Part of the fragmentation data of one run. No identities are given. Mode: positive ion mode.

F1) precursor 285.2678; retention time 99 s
283.1513 65
283.1245 65
275.2574 46
268.2601 88
265.2569 75
262.9284 46
258.2480 44
248.2631 67
243.2343 70
229.0045 65
227.0902 75
226.0029 75
223.2024 79
209.1885 37
208.2139 70
207.0669 58
181.1631 56
177.1623 68
173.1512 77
173.0910 47
168.9971 40
163.9723 74
163.1515 63
159.1412 67
150.9182 100
112.9900 67
111.0859 86
103.0828 77

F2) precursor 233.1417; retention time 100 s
231.1715 100
231.0175 21
212.9876 25
202.9525 25
192.9813 51
191.9721 40
190.9615 16
189.9289 18
160.0186 16
144.9554 43
138.9609 13
138.0475 22
130.9968 19
123.0514 21
116.9674 19
82.9921 26

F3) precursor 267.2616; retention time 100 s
265.1305 33
249.2581 60
238.9979 32
234.1465 22
226.0029 38
223.0954 29
223.0479 29
221.0376 67
210.1163 15
206.1287 42
206.0430 28
197.9740 33
185.1165 45
177.0058 33
175.0338 30
159.0810 30
144.9880 23
142.9822 37
140.9100 34
136.9368 39
131.0019 100
129.1268 32
127.0704 11
114.0140 35
112.1455 29
109.0981 25

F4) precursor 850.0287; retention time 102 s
847.9620 30
809.9882 17
808.9747 100
808.5842 19
807.9824 29
784.9810 28
762.8316 25
759.7732 28
736.1210 30
730.3498 31
708.8688 30
685.2371 30
659.9646 24
628.7136 24
626.7889 38
536.7892 32
518.8812 29
481.7771 37
312.2737 19
308.0435 22
176.1202 51
141.8885 5

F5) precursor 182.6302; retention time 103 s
181.1175 8
181.0815 32
181.0596 45
166.0941 32
165.0877 25
147.0753 33
143.9547 12
142.9607 28
141.9577 100
139.1180 26
126.9739 32
123.0845 40
121.0989 28
113.9736 46
97.9713 28
89.9448 35

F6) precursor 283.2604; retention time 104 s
281.1290 49
281.0989 46
265.2488 56
263.1027 42
257.2479 37
256.2212 65
252.9317 47
247.2420 47
239.0258 56
237.0054 54
234.9969 51
227.1921 44
226.1435 49
223.0947 100
215.2037 46
213.8743 35
212.8337 58
195.1727 58
193.8294 57
187.1690 49
178.9680 43
165.1619 51
163.9875 36
161.0953 53
154.0463 39
141.1700 37
120.9917 52
95.0856 62

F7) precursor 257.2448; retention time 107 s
257.2483 100
255.1265 16
237.0267 36
236.1574 31
219.2096 22
203.0233 35
201.1844 45
197.1291 23
195.0975 24
181.1656 28
164.1481 32
151.0354 34
150.1368 16
149.1338 44
145.0167 36
129.1245 38
103.0767 41

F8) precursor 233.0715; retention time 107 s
231.0174 19
224.1279 42
217.1022 48
216.1620 46
215.2034 48
215.0983 50
193.9706 36
192.9845 100
187.0927 49
181.0398 52
178.9599 33
173.9612 52
171.0261 12
170.9376 51
166.9903 45
154.9887 34
154.0536 63
153.0943 40
144.9568 50
101.9383 34
96.0446 55

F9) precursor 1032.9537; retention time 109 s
957.0045 20
956.7583 27
949.1100 19
945.4748 19
944.9930 46
943.9807 100
926.9493 33
924.0676 29
921.9999 51
865.3481 44
840.8839 34
825.9585 34
794.7741 33
765.1253 21
712.8588 40
675.9856 46
564.7242 33
547.0037 22
539.4620 26
527.0037 53
526.5475 42
526.4993 69
486.8661 45
481.1571 43
395.8989 26
382.3055 46
115.0448 48
108.0220 33

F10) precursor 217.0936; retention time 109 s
215.1017 60
201.0039 57
198.0804 43
185.9975 58
184.2354 31
183.1037 54
181.0961 85
179.1060 85
177.0034 53
174.9943 62
165.0877 100
144.0956 68
144.0798 92
137.0998 42
131.0060 62
125.9825 57

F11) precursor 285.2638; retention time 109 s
283.2719 27
283.1549 100
268.2568 40
265.9152 34
260.2024 31
252.2518 37
247.2440 40
244.9599 47
243.2405 36
243.0295 32
239.0355 44
229.2183 38
229.1611 42
226.9462 26
225.1051 44
224.1072 54
223.1073 28
209.1885 36
193.9929 48
181.1565 45
171.1325 34
164.9906 37
159.1337 48
158.8802 36
153.1289 89
151.0942 41
143.1083 32
116.0673 40

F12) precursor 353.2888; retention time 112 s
351.2827 100
349.7945 28
344.1620 5
313.1816 44
306.0211 41
305.9201 15
298.0425 47
278.0112 45
261.0634 42
260.0098 46
256.9671 48
245.8358 48
235.0395 39
218.1767 48
179.0718 45
160.1406 59

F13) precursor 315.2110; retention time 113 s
313.2696 41
305.0471 35
283.2316 48
279.1238 41
272.0083 32
264.0461 56
255.1265 37
254.0692 33
253.1501 51
249.1135 41
244.0979 18
243.2343 47
239.0470 39
226.9582 36
221.0787 100
221.0314 31
175.0285 38
149.0148 36

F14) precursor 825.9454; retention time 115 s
823.0157 71
822.0740 43
770.0709 74
769.0000 31
764.1954 58
738.7529 54
738.5419 35
715.8321 100
712.9811 40
697.0240 47
687.5521 46
677.8444 40
668.0257 57
656.0034 61
641.4567 64
604.8242 43
601.7155 25
571.1789 49
552.7435 32
547.9770 42
515.0669 51
369.0338 63
362.0749 36
362.0370 56
357.0147 35
292.0912 58
289.0789 67
248.1157 32

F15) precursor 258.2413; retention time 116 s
256.1575 47
256.1224 42
239.1578 100
238.1587 78
238.1188 77
223.0657 77
221.1912 58
221.1586 50
221.0314 50
214.8620 62
213.0195 63
211.0549 67
203.1254 60
200.0936 70
197.1348 93
197.0946 75
194.1260 90
181.0881 70
180.9863 55
177.9498 45
175.0470 78
167.0547 75
164.0742 80
142.1411 68
131.0014 63
116.0780 52
101.0602 93
85.0533 60

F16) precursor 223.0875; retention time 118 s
221.1527 56
221.0847 100
221.0284 36
197.0594 15
185.0298 62
182.9793 58
180.1226 63
177.1623 43
165.0979 37
161.0296 65
144.9904 53
141.9584 25
136.9833 42
135.9720 32
135.1171 39
133.0364 47
132.0786 41
131.0014 52
123.8850 65
118.1303 31
109.1022 53
90.9023 41
87.9685 58

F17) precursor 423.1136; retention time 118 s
420.2658 4
385.2137 31
379.0751 21
365.2132 11
357.1990 24
321.1877 17
307.0280 32
292.2851 12
292.0912 31
291.0859 100
253.0710 24
234.0338 32
232.1137 6
232.0773 26
228.9924 27
228.1169 23
223.0954 19
206.0058 14
184.0053 44
181.0450 24
170.9871 21
147.0440 26
139.0470 33
138.0521 30
123.0425 58
109.0627 24
96.0876 30
84.0980 29

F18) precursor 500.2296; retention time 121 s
497.3948 48
497.2572 90
454.9487 63
442.3081 56
442.0988 48
441.0701 37
426.0006 40
406.7943 48
405.0983 53
384.9872 56
378.9703 68
372.9318 24
369.1063 53
315.1638 69
313.2061 68
312.3122 100
301.1632 56
299.1291 39
297.1327 68
283.1512 45
273.0661 37
268.9938 69
227.1201 89
181.1094 65
174.9574 69
137.0578 26

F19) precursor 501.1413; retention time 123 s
499.4070 37
498.4914 56
485.7510 47
449.1772 65
445.1080 52
443.2332 66
435.2132 65
413.9982 69
413.2980 65
410.9387 18
409.0851 47
408.2041 82
392.0750 21
364.9771 31
324.2404 81
324.0720 52
314.6869 100
287.0993 58
286.1694 56
264.8030 50
243.9422 66
239.2561 47
212.0909 71
200.9331 84
177.1038 58
167.0340 98
166.9825 84
136.8714 90

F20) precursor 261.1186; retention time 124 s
259.0702 75
223.0536 94
221.0253 91
219.1064 58
206.9980 47
201.0291 79
200.1046 100
199.1009 62
193.0100 13
190.1070 58
185.0865 98
170.0229 81
156.1378 83
142.9654 79

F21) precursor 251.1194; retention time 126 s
249.1134 100
249.0757 62
233.1183 38
231.1384 50
225.0106 48
223.1220 27
220.0708 70
212.2533 12
212.1809 40
212.1374 55
211.1415 44
207.1212 52
200.2399 74
172.0530 17
168.9815 76
163.9747 51
147.0439 31
131.0059 48

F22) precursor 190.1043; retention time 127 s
188.0002 36
178.9653 34
172.0987 72
169.9789 35
168.9737 28
149.9661 39
145.1078 33
144.9688 34
144.1024 100
144.0072 8
139.9807 37
132.8803 45
119.0925 35
118.0827 33
112.0295 53
108.9380 39

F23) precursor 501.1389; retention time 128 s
499.2338 100
499.1627 67
498.0784 56
495.7760 56
480.9822 77
442.0945 65
441.2908 81
439.3247 82
413.2577 44
397.9762 74
387.0632 60
381.2283 56
353.9379 65
343.1160 84
320.0295 72
312.6674 54
299.1221 54
272.7767 58
271.0670 79
245.0937 79
240.9491 60
239.0900 49
231.9469 42
224.0951 67
210.9593 42
137.0602 82
136.9669 53
110.0719 88

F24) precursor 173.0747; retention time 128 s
171.2239 25
171.1012 100
166.0350 38
164.0308 25
156.9969 35
155.1040 32
155.0680 24
133.0156 28
132.0031 26
130.0464 32
128.9843 28
119.9715 42
114.0990 36
103.0766 8

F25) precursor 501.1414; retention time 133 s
496.6893 68
482.4232 51
456.1800 52
444.8601 64
443.2540 62
415.2420 59
411.8507 44
410.0958 59
397.1228 67
390.0127 49
380.3077 58
363.0520 72
347.0713 51
345.1276 44
343.0014 53
302.8540 46
299.0530 48
297.0089 46
276.1227 48
273.0560 49
269.1274 48
226.1971 70
185.0810 57
147.1138 44
145.1772 63
137.0623 100
110.0770 47
105.8528 47

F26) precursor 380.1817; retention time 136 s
380.1862 44
364.1333 67
352.3817 75
342.2352 71
341.0360 79
337.9524 63
337.1772 54
319.2251 69
318.2303 52
311.0892 79
305.0883 81
270.3104 67
257.2507 77
250.0783 56
232.0770 79
225.0402 88
209.0615 33
182.0826 87
137.0623 92
136.0716 100
132.1333 23
131.0034 100
129.1017 87
103.9897 33

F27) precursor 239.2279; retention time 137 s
239.2283 83
237.1276 60
237.1031 62
223.1371 89
219.1770 100
214.9580 60
214.1652 68
211.1269 79
209.0645 77
204.9786 66
193.0818 98
191.0052 79
182.0693 77
181.9458 60
177.0085 70
165.0875 64
160.9915 49
157.9933 53
151.1062 85
146.9763 58
141.0681 92
137.0927 45
128.0547 66
112.0252 96

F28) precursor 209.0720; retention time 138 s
170.9402 30
164.0383 79
163.0128 68
154.9837 19
153.0919 63
129.1131 100
125.9860 91
105.0742 75

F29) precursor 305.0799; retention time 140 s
303.1208 50
285.1671 41
284.0089 57
270.8933 38
268.0634 100
265.1302 42
260.0705 37
259.0702 52
251.0172 51
243.1316 67
241.2116 43
241.1281 34
241.0911 39
239.0591 58
235.0362 35
228.0235 40
223.0951 41
205.9199 46
197.0843 38
194.9751 39
188.0705 38
171.1249 48
159.0983 32
153.1976 44
137.0600 41
135.1193 34
123.0822 40
109.0273 39

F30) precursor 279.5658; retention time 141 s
268.0773 84
263.0863 75
262.2284 49
261.0921 55
237.0909 45
236.0900 54
233.0422 52
223.0892 61
221.1186 61
221.0787 100
221.0460 75
219.1152 63
219.0593 49
219.0269 72
211.1530 52
207.0638 79
201.0460 67
193.1593 24
169.7973 42
139.0569 69
136.0654 69
126.9537 55
126.0204 52
123.0446 60
122.1083 76
120.0827 78

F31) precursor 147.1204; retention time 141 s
142.1243 30
138.1215 88
131.0058 40
130.1145 38
129.1143 100
124.1109 37
120.1088 39
111.1025 32
108.0819 26
106.0216 50
97.0869 47
89.9863 23

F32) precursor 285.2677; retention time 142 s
283.1496 100
271.1882 36
266.1649 31
265.2502 29
258.0718 36
257.2509 36
251.0803 36
244.9348 34
223.1071 39
223.0878 29
215.0807 34
212.0040 36
182.0586 39
175.0784 50
169.0875 34
167.0726 36
161.1002 32
151.1087 35
150.9791 29
141.0918 45
139.1133 40
129.0950 42
124.9726 44
123.0513 29
121.0988 34
112.1201 37
112.0843 42
103.0766 33

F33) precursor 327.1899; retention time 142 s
327.1937 33
325.2769 37
288.8892 37
286.2996 41
286.2787 31
285.2791 100
279.1968 25
267.2668 30
253.0423 28
249.9118 47
244.1288 25
239.1576 36
215.1974 34
209.1221 23
198.0914 33
197.8982 30
197.1346 36
185.1542 30
182.0909 34
178.1010 30
169.1936 28
165.1669 25
165.0646 34
136.0833 32
133.0799 39
107.0520 37
99.0833 30
97.0653 35

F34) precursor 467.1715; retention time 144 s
465.2313 55
464.1545 62
447.1887 55
444.2268 53
438.6784 70
430.0476 85
410.0437 72
406.1923 52
390.0798 78
387.1649 57
386.1671 55
373.2545 55
373.1277 53
373.0085 62
343.0348 93
341.1099 73
301.9544 52
289.0618 60
280.1220 60
249.1134 52
239.0869 90
204.9816 58
192.0767 62
179.0291 58
153.0204 73
123.0800 77
122.9807 65
103.0544 100

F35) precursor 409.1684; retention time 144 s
407.2653 76
402.6705 62
398.7110 100
392.1854 57
384.2260 65
370.2349 78
369.1341 63
351.3667 86
349.1284 67
317.0956 54
309.7606 71
309.0220 63
301.0353 67
278.1172 56
268.0937 68
262.9250 54
243.0697 49
230.1561 78
228.9742 48
225.0464 56
213.0574 79
209.0732 83
197.1263 49
160.0562 56
159.1161 67
127.0389 78
119.0491 57
107.0479 59

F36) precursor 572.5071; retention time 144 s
570.3322 22
570.2752 25
569.3264 27
569.1874 51
568.1956 20
566.9677 31
551.5601 24
551.2003 28
547.0173 29
543.4904 20
540.5114 22
527.0015 60
526.5029 100
473.0544 22
470.1848 28
448.4943 25
386.9340 28
367.2084 22
364.1602 22
356.1577 27
341.1834 22
326.1784 22
287.1398 20
284.1163 28
259.1407 20
239.0869 25
219.1035 49
187.9920 25

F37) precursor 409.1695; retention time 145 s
392.1853 72
388.2660 72
382.4025 95
365.2015 60
364.9125 76
342.1066 64
341.2826 62
334.8174 71
332.8358 85
326.2718 71
313.1003 69
305.1129 69
296.7108 64
295.1703 100
293.0986 64
269.0753 72
249.1196 85
246.2321 74
198.9016 71
189.0850 85
183.1289 83
183.0669 71
180.0610 79
167.0726 78
160.1191 81
125.0594 78
122.0797 90
120.0412 91

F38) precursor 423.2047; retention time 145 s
415.2098 100
384.1986 56
384.0621 66
377.1091 53
377.0240 55
368.0555 60
364.1564 58
347.1641 65
300.9386 58
273.0594 65
268.0904 65
267.0357 53
233.1759 45
227.0990 81
225.0374 84
221.0431 45
202.9353 60
198.1530 71
190.0576 76
189.1671 79
181.0826 77
147.1742 45
142.1196 71
140.0749 81
133.0500 66
124.0400 65
110.0750 44
105.0233 60

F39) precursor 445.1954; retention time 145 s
443.0364 21
414.1561 23
407.3120 15
357.0633 18
356.1013 23
351.1354 17
330.1655 16
325.1584 18
303.1313 16
272.1394 19
269.1569 16
267.1691 17
266.1456 21
265.1464 100
247.1342 33
238.0602 21
235.1356 32
234.0884 17
224.8762 22
199.1122 38
187.1090 18
171.0911 18
158.0759 15
135.0476 21
121.0988 21
119.9824 15
109.0315 18
107.0890 16

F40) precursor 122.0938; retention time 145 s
122.0949 69
113.9654 31
110.0834 9
105.1395 10
105.0763 50
102.0347 100
100.9261 31

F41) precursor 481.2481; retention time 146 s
479.4558 67
479.2466 41
479.0985 45
467.1863 47
465.9526 53
433.0281 48
370.0740 69
330.1763 63
319.1613 65
315.1248 100
313.2095 48
309.0535 43
297.1703 63
297.0434 47
296.1523 59
284.0458 48
275.0525 57
268.1132 48
265.0914 48
263.0831 48
251.1244 60
237.0879 40
236.0992 45
197.0368 65
185.0811 63
165.0978 53
147.8582 55
139.0968 79

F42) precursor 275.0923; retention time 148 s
258.0850 18
240.0694 17
239.0622 21
234.0762 16
231.9983 17
228.0776 22
227.0509 46
223.1635 24
207.1239 16
202.0868 100
198.0524 16
185.1111 17
185.0892 19
159.1486 23
159.0919 77
158.1209 18
156.0802 19
145.0957 16
144.9639 20
141.1060 17
137.8370 15
137.0600 17
135.0036 18
130.0668 18
129.0734 22
128.0660 21
119.0707 18
117.8535 16

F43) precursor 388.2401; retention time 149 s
372.1787 16
371.2239 100
327.2019 22
320.7169 23
315.0471 20
308.1830 16
274.8182 15
225.1479 27
224.1665 18
221.1355 15
208.1434 16
207.1393 100
200.1272 14
193.0487 17
190.1345 14
173.1275 16
165.1250 19
164.1097 16
164.0715 18
151.1479 16
149.0946 16
125.1306 18
123.0822 16
121.1032 30
107.0890 18
95.0855 18
93.0685 16
84.9725 16

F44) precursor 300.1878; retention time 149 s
298.3023 59
291.2074 41
285.2814 43
277.0760 51
276.2585 54
275.2770 45
267.1203 48
265.1237 36
259.9229 47
258.2454 100
257.2474 42
257.0722 46
245.1466 86
239.2367 94
239.1269 41
235.1095 65
220.1150 39
203.0747 58
193.1402 53
176.0487 53
173.0986 52
166.1581 39
157.1216 44
145.0070 44
144.1050 37
142.8916 37
142.8227 53
132.0488 36

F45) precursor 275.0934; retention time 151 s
273.0396 29
258.0748 78
257.1711 29
237.1430 27
235.9983 28
233.0878 37
221.1170 29
215.0777 37
205.1211 26
203.0867 39
202.0891 100
185.0783 37
184.0743 37
183.0992 28
180.1011 29
168.0799 32
167.0753 34
162.1019 31
159.0926 37
156.0808 29
155.0757 26
130.0827 32
130.0623 27
129.0690 88
118.0651 35
115.0532 29
103.0766 28
88.9529 27

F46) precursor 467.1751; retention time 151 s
465.2268 51
459.7318 58
430.2497 78
424.0885 58
422.2382 93
402.9780 54
378.1957 66
378.0332 100
341.1539 64
336.1077 71
295.2523 68
287.1566 59
287.0555 70
283.1744 59
269.0132 68
254.9611 49
243.0820 95
241.0756 76
236.9040 56
219.0534 64
215.0894 59
212.0938 73
211.2571 56
209.0760 53
173.1301 80
168.1030 78
119.0577 95
111.9810 63

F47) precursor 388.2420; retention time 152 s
386.2335 13
386.1866 16
386.0835 19
372.2747 14
372.2248 15
371.2277 100
371.1237 14
357.0633 14
355.4256 12
348.1622 16
342.0624 17
336.7172 17
335.0978 13
288.0982 12
283.1778 14
255.2662 11
221.1644 16
221.1318 11
215.1361 15
209.1595 10
208.1448 16
207.1363 14
177.1144 13
163.1094 13
149.0269 26
134.9412 17
133.0889 14
104.0588 15

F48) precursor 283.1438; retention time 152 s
281.1346 27
265.1414 100
242.9672 29
240.2359 30
239.0714 37
229.9478 41
225.1001 37
223.1338 44
221.0756 31
210.0526 32
193.9927 29
193.0542 46
191.1098 27
186.0651 25
179.0770 37
170.8075 32
163.9441 35
152.8260 30
149.1289 32
147.0487 41
130.9990 31
128.0975 29
122.0621 37
115.0724 26
103.0725 27
98.9902 40
98.9744 32
93.0147 34

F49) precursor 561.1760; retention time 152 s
559.2184 64
557.6195 100
547.3251 65
506.7136 65
500.2791 67
454.9272 61
398.2064 58
386.1631 50
377.0627 71
349.0354 86
310.0758 70
305.1407 52
301.1665 50
293.1020 53
285.1200 82
277.0694 59
264.9326 53
258.8941 58
249.0725 71
221.1407 53
166.0837 53
164.0740 74
144.9567 50
137.0647 62
124.9926 56
119.0490 65
108.1108 52
103.0564 53

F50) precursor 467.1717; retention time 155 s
464.1588 72
448.3973 48
448.1403 66
447.4076 59
447.2856 48
425.1835 48
409.0852 54
407.1675 51
399.7368 74
399.0647 87
387.2198 48
375.2141 51
354.8969 57
351.0796 54
324.1437 54
314.9483 66
295.1977 85
265.1465 62
249.0506 49
243.0914 59
237.1247 44
236.1084 89
220.0560 98
191.0851 100
188.0384 66
187.0791 75
141.1462 70
120.0783 74

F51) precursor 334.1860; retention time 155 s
316.1891 46
313.0828 20
304.1161 18
301.8645 18
299.1868 18
288.0988 23
286.1796 25
275.0922 19
259.0607 23
257.1584 24
251.0881 23
249.0788 32
247.1669 32
245.0002 18
244.0374 28
200.9275 23
175.0722 32
173.1301 20
170.0619 21
166.1068 19
162.1451 21
161.1367 18
160.1330 100
155.1175 21
147.0760 41
118.9926 19
102.0568 21
75.8763 22

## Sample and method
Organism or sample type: Homo sapiens
Mass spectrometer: maXis
Method: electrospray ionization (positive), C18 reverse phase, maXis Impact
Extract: ethanol-water (1:1)
Material: skin swab
Clinical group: healthy
Title: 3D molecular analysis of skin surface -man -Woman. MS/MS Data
